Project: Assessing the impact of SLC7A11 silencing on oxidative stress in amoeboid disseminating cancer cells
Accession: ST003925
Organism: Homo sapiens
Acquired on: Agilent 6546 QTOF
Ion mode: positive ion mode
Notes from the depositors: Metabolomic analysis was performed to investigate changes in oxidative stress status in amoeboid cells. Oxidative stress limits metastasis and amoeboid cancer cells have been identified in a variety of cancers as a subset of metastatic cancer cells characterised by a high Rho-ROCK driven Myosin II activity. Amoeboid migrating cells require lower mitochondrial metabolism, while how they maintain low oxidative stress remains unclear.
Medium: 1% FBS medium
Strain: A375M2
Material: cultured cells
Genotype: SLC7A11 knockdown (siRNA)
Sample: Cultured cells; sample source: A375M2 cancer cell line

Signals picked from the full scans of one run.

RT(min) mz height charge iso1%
18.45 806.549 1.9e4 1 26
18.45 436.340 1.3e4 1 37
18.45 945.659 6.4e3 - -
18.45 651.425 5.6e3 1 43
18.45 189.015 5.0e3 - -
18.47 372.345 2.3e4 1 25
18.47 481.252 1.7e4 - -
18.47 426.355 9.3e3 - -
18.47 337.073 5.9e3 - -
18.47 931.677 4.5e3 - -
18.48 167.033 2.1e4 - -
18.48 434.336 8.1e3 - -
18.48 433.337 7.7e3 - -
18.48 539.241 6.9e3 - -
18.48 544.336 5.7e3 - -
18.50 279.157 2.0e4 - -
18.50 381.180 1.7e4 1 22
18.50 771.453 9.9e3 1 48
18.50 653.357 9.5e3 1 50
18.50 480.342 8.6e3 - -
18.50 566.318 5.2e3 - -
18.52 359.198 2.1e4 1 25
18.52 502.324 6.3e3 - -
18.52 809.584 6.2e3 - -
18.52 895.582 5.4e3 - -
18.52 607.397 5.3e3 - -
18.53 397.158 7.4e3 - -
18.53 324.360 7.3e3 - -
18.55 223.110 1.1e4 - -
18.55 145.064 4.5e3 - -
18.57 326.657 1.2e4 - -
18.57 326.635 1.1e4 3 42
18.57 326.678 1.1e4 - -
18.57 326.720 6.9e3 - -
18.57 326.699 6.5e3 - -
18.57 326.927 5.4e3 - -
18.57 326.904 4.6e3 - -
18.58 345.182 9.9e3 - -
18.58 326.747 5.1e3 - -
18.58 568.335 4.6e3 - -
